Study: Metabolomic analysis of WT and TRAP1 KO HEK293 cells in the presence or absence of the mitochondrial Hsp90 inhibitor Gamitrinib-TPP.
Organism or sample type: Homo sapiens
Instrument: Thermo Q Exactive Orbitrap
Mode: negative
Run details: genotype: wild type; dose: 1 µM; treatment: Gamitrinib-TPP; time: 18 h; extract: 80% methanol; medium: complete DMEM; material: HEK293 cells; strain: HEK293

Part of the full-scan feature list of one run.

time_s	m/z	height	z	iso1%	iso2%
757	270.968	1.9e5	-	-	-
757	363.984	1.8e5	-	-	-
757	95.976	1.7e5	-	-	-
757	497.102	1.3e5	-	-	-
757	684.061	1.2e5	-	-	-
757	606.128	9.4e4	-	-	-
757	223.020	8.8e4	-	-	-
757	402.923	8.5e4	-	-	-
757	351.970	8.5e4	-	-	-
757	166.015	8.4e4	-	-	-
757	224.024	7.6e4	-	-	-
757	311.169	6.9e4	-	-	-
757	402.977	6.0e4	-	-	-
757	710.059	5.3e4	-	-	-
757	204.051	4.5e4	-	-	-
757	181.010	3.9e4	-	-	-
757	339.200	3.5e4	-	-	-
757	175.061	3.4e4	-	-	-
758	330.902	3.6e5	-	-	-
758	312.891	3.4e5	-	-	-
758	319.037	3.0e5	-	-	-
758	231.028	2.2e5	-	-	-
758	329.988	2.0e5	-	-	-
758	348.912	2.0e5	-	-	-
758	253.924	1.1e5	-	-	-
758	260.976	8.1e4	-	-	-
758	360.016	8.0e4	-	-	-
758	367.972	7.9e4	-	-	-
758	146.028	7.5e4	-	-	-
758	519.041	4.7e4	-	-	-
758	277.033	4.3e4	-	-	-
758	151.521	3.9e4	-	-	-
758	252.019	2.9e4	-	-	-
760	308.006	3.0e5	-	-	-
760	326.935	2.2e5	-	-	-
760	241.060	1.2e5	-	-	-
760	726.043	1.1e5	-	-	-
760	427.964	7.0e4	-	-	-
760	399.010	6.8e4	-	-	-
760	420.038	6.0e4	-	-	-
760	200.944	5.5e4	-	-	-
761	352.890	2.6e5	-	-	-
761	405.983	2.2e5	-	-	-
761	255.913	1.7e5	-	-	-
761	336.887	1.5e5	-	-	-
761	332.891	1.4e5	-	-	-
761	481.090	1.3e5	-	-	-
761	523.999	1.2e5	-	-	-
761	296.869	1.2e5	-	-	-
761	272.924	1.1e5	-	-	-
761	315.880	1.1e5	-	-	-
761	256.910	1.0e5	-	-	-
761	256.918	8.0e4	-	-	-
761	454.839	7.4e4	-	-	-
761	704.061	7.0e4	-	-	-
761	173.009	3.8e4	-	-	-
761	209.013	3.7e4	-	-	-
761	448.912	3.6e4	-	-	-
761	154.026	2.7e4	-	-	-
762	424.966	1.4e5	-	-	-
762	364.945	1.2e5	-	-	-
762	503.960	7.4e4	-	-	-
762	329.005	7.3e4	-	-	-
762	284.268	4.8e4	-	-	-
763	402.995	1.9e5	-	-	-
763	154.975	5.5e4	-	-	-
763	114.936	4.1e4	-	-	-
763	252.993	3.8e4	-	-	-
765	423.161	5.4e4	-	-	-
765	96.960	4.8e4	-	-	-
765	276.937	4.5e4	-	-	-
765	138.980	4.0e4	-	-	-
766	73.030	3.4e5	-	-	-
766	189.052	3.2e5	-	-	-
766	242.985	3.0e5	-	-	-
766	292.906	1.3e5	-	-	-
766	176.943	1.3e5	-	-	-
766	194.931	9.2e4	-	-	-
766	684.840	8.3e4	-	-	-
766	804.803	4.9e4	-	-	-
766	184.986	4.5e4	-	-	-
766	344.979	2.8e4	-	-	-
767	198.918	3.5e5	-	-	-
767	586.857	1.6e5	-	-	-
767	245.007	1.2e5	-	-	-
767	148.033	1.1e5	-	-	-
767	496.863	1.0e5	-	-	-
767	652.762	9.8e4	-	-	-
767	214.996	9.2e4	-	-	-
767	139.980	8.3e4	-	-	-
767	296.895	5.7e4	-	-	-
767	316.910	4.7e4	-	-	-
767	73.233	4.4e4	-	-	-
767	178.960	3.4e4	-	-	-
767	168.067	2.9e4	-	-	-
768	158.925	3.6e5	-	-	-
768	99.009	1.7e5	-	-	-
768	608.839	1.5e5	-	-	-
768	398.886	1.4e5	-	-	-
768	232.902	1.1e5	-	-	-
768	101.036	6.7e4	-	-	-
768	526.833	5.3e4	-	-	-
768	538.819	5.1e4	-	-	-
768	289.991	4.4e4	-	-	-
768	122.966	3.5e4	-	-	-
770	193.953	2.4e5	-	-	-
770	117.056	2.2e5	-	-	-
770	404.053	1.4e5	-	-	-
770	164.957	6.1e4	-	-	-
770	120.032	3.8e4	-	-	-
770	187.002	3.2e4	-	-	-
771	140.977	3.2e5	-	-	-
771	154.928	2.3e5	-	-	-
771	96.994	1.8e5	-	-	-
771	124.007	1.4e5	-	-	-
771	96.961	1.1e5	-	-	-
771	156.925	1.0e5	-	-	-
771	188.057	8.3e4	-	-	-
771	268.983	8.1e4	-	-	-
771	175.044	6.9e4	-	-	-
771	385.972	6.6e4	-	-	-
771	392.905	6.5e4	-	-	-
771	288.999	5.3e4	-	-	-
771	142.975	4.6e4	-	-	-
771	176.946	4.2e4	-	-	-
771	155.010	4.1e4	-	-	-
771	176.997	4.1e4	-	-	-
771	122.033	3.4e4	-	-	-
772	436.828	7.6e4	-	-	-
772	308.058	4.5e4	-	-	-
772	806.766	4.1e4	-	-	-
772	175.025	4.0e4	-	-	-
772	218.933	3.4e4	-	-	-
772	732.732	2.8e4	-	-	-
774	510.860	3.6e5	-	-	-
774	194.956	3.1e5	-	-	-
774	194.959	1.4e5	-	-	-
774	330.880	9.5e4	-	-	-
774	706.822	7.8e4	-	-	-
774	728.804	7.1e4	-	-	-
774	171.103	6.7e4	-	-	-
774	139.938	5.8e4	-	-	-
774	176.999	3.3e4	-	-	-
774	144.981	3.1e4	-	-	-
775	197.895	8.7e4	-	-	-
775	160.025	7.2e4	-	-	-
775	135.032	7.0e4	-	-	-
775	82.041	5.2e4	-	-	-
775	139.040	4.1e4	-	-	-
775	90.011	2.9e4	-	-	-
776	632.787	1.1e5	-	-	-
776	335.879	8.6e4	-	-	-
776	119.025	4.4e4	-	-	-
776	535.787	3.3e4	-	-	-
776	198.017	2.9e4	-	-	-
776	750.745	2.9e4	-	-	-
776	207.051	2.6e4	-	-	-
777	142.026	6.5e4	-	-	-
777	134.036	5.5e4	-	-	-
777	156.013	3.0e4	-	-	-
777	93.029	3.0e4	-	-	-
777	180.977	2.9e4	-	-	-
777	826.783	2.8e4	-	-	-
777	117.031	2.8e4	-	-	-
779	357.000	2.7e5	-	-	-
779	534.805	1.8e5	-	-	-
779	730.768	5.6e4	-	-	-
779	141.056	5.5e4	-	-	-
779	289.116	4.3e4	-	-	-
779	194.901	3.6e4	-	-	-
779	159.103	3.6e4	-	-	-
780	135.045	1.7e5	-	-	-
780	674.746	3.3e4	-	-	-
780	169.051	2.9e4	-	-	-
780	624.813	2.7e4	-	-	-
780	327.006	2.7e4	-	-	-
781	432.857	2.2e5	-	-	-
781	428.857	1.0e5	-	-	-
781	96.975	6.5e4	-	-	-
781	194.961	5.3e4	-	-	-
781	260.026	4.9e4	-	-	-
781	414.886	4.4e4	-	-	-
781	454.977	3.8e4	-	-	-
781	583.796	3.2e4	-	-	-
781	150.056	3.0e4	-	-	-
783	120.038	1.9e5	-	-	-
783	752.753	4.2e4	-	-	-
783	194.967	3.0e4	-	-	-
783	119.039	2.9e4	-	-	-
783	170.082	2.9e4	-	-	-
783	167.046	2.9e4	-	-	-
784	572.792	6.8e4	-	-	-
784	336.876	5.6e4	-	-	-
784	409.146	4.1e4	-	-	-
784	492.824	3.7e4	-	-	-
784	162.956	3.6e4	-	-	-
785	212.024	5.5e4	-	-	-
785	229.029	4.6e4	-	-	-
785	156.042	2.8e4	-	-	-
787	197.012	3.6e4	-	-	-
